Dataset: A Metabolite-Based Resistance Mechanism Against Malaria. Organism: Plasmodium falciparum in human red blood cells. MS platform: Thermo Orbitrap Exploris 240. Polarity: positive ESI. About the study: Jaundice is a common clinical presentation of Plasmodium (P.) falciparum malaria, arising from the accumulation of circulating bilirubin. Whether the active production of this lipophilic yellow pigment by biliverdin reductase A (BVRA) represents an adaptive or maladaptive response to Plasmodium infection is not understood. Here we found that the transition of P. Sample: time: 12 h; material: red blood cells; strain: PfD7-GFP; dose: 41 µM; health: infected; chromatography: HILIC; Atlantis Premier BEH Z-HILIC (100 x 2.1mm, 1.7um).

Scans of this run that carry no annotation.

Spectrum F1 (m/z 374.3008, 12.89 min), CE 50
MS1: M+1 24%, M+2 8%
57.953 79
90.087 71
110.941 68
119.893 76
136.931 100
234.907 74
304.967 77

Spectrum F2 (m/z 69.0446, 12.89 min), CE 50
59.019 9
69.045 100

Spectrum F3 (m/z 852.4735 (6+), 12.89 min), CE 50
1506.429 85
3556.316 100

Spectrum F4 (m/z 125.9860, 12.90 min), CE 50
50.253 39
51.200 46
84.511 39
84.960 66
90.536 38
108.044 100

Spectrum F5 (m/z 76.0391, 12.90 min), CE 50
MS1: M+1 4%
46.607 59
54.829 61
76.039 100

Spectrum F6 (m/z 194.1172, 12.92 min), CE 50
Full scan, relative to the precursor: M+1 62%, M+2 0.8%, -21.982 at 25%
58.065 36
107.049 29
135.044 100
146.074 7
194.117 65

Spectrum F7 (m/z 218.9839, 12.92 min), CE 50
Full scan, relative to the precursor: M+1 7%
65.023 39
84.081 100
154.942 84
192.057 42
196.764 39

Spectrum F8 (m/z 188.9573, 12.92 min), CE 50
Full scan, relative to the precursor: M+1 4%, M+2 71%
45.278 42
47.466 47
57.951 45
106.905 100

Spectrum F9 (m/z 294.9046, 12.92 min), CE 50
59.327 46
105.110 56
117.002 52
271.889 100

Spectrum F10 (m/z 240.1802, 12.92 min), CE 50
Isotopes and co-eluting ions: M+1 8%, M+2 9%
147.091 95
150.041 100
185.947 94

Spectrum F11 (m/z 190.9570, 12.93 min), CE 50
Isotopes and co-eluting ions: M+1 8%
60.014 47
100.971 37
108.904 100
135.097 38

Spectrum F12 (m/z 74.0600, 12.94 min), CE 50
46.065 100
74.060 7

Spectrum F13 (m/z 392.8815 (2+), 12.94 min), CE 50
94.406 32
104.224 29
184.771 30
202.532 34
253.878 75
271.889 99
322.253 100
333.967 36
437.018 36
581.370 36

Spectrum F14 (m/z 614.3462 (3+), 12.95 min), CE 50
156.183 65
163.619 65
181.977 72
188.461 65
191.007 67
195.026 65
223.611 68
228.420 77
230.546 74
231.528 66
259.022 71
260.960 75
271.647 70
304.535 64
306.091 75
331.713 68
387.758 71
389.398 69
410.077 67
411.327 76
449.599 67
461.502 69
491.774 64
508.278 64
508.728 100
574.618 65
706.055 70
901.539 69
1047.641 67
1194.327 91
1271.502 71
1279.705 71
1347.423 74
1422.989 68
1425.903 80
1523.360 66

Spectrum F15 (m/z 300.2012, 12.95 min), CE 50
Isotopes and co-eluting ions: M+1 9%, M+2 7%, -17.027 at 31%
52.090 99
56.793 100
72.468 84
126.194 95
134.228 86
269.628 90

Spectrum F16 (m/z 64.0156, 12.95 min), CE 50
49.296 99
55.174 81
55.217 100

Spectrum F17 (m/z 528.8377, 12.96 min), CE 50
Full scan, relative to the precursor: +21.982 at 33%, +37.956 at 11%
62.069 74
82.119 78
88.036 100
108.655 78
130.405 76
151.724 80
172.771 71
177.361 84

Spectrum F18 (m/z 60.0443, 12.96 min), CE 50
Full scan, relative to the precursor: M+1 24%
42.034 2
43.018 36
60.044 100

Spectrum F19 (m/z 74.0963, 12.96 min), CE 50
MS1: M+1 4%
46.065 10
74.096 100

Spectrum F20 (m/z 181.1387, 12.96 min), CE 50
61.059 52
74.078 100
121.088 30
135.115 12
164.113 10
181.139 20

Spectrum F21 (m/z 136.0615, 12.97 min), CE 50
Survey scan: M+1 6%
136.062 100

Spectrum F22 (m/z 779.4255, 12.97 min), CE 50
530.575 100

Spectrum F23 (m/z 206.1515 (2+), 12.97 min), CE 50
58.065 33
64.242 30
80.077 30
82.193 28
104.094 35
125.940 30
133.934 32
178.497 32
206.152 100
217.337 31

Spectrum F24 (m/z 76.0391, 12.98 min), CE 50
44.038 70
54.518 59
59.184 58
64.119 59
76.039 100

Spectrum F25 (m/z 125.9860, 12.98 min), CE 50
40.252 35
46.385 40
79.741 45
84.960 55
108.045 100

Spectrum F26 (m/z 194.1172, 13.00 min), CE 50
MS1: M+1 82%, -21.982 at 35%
58.065 26
59.073 7
87.923 7
94.099 5
107.049 28
135.044 100
142.994 6
194.117 56

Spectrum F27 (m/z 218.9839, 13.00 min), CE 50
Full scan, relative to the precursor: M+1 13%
49.401 74
90.463 84
104.493 100
117.565 84
136.932 100

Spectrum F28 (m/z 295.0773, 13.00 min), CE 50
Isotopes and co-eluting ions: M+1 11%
53.852 51
63.418 50
88.965 50
92.172 44
92.508 51
100.347 52
104.730 44
129.537 53
253.879 48
271.888 100

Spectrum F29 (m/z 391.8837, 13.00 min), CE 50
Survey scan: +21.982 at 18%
62.709 81
63.452 86
120.000 95
248.315 100

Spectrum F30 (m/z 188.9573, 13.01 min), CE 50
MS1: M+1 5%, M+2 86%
43.786 41
47.468 31
57.392 44
71.189 35
91.611 30
95.277 32
106.904 100
118.789 31
156.718 32

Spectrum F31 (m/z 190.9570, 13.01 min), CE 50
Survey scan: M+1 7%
69.183 25
77.355 31
80.839 25
108.904 100
182.787 32

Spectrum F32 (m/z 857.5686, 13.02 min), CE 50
440.287 100

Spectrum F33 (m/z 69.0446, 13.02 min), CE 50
60.255 14
69.045 100

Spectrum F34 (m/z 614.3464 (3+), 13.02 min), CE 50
157.935 87
176.425 98
176.604 93
1725.344 100

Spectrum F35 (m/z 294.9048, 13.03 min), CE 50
54.497 86
94.712 100
114.473 84
129.670 94
249.405 89
256.706 99

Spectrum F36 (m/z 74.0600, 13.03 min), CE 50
46.065 100
74.060 8

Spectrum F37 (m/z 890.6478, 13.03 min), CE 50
94.760 53
109.032 53
110.071 100
186.274 52
246.345 52
431.913 59

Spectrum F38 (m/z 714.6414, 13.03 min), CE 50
616.178 100

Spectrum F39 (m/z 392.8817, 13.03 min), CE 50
87.066 51
116.071 51
253.878 81
271.889 62
322.252 100
334.142 63
345.651 54

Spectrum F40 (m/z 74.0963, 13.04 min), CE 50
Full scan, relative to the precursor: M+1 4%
46.065 11
74.096 100
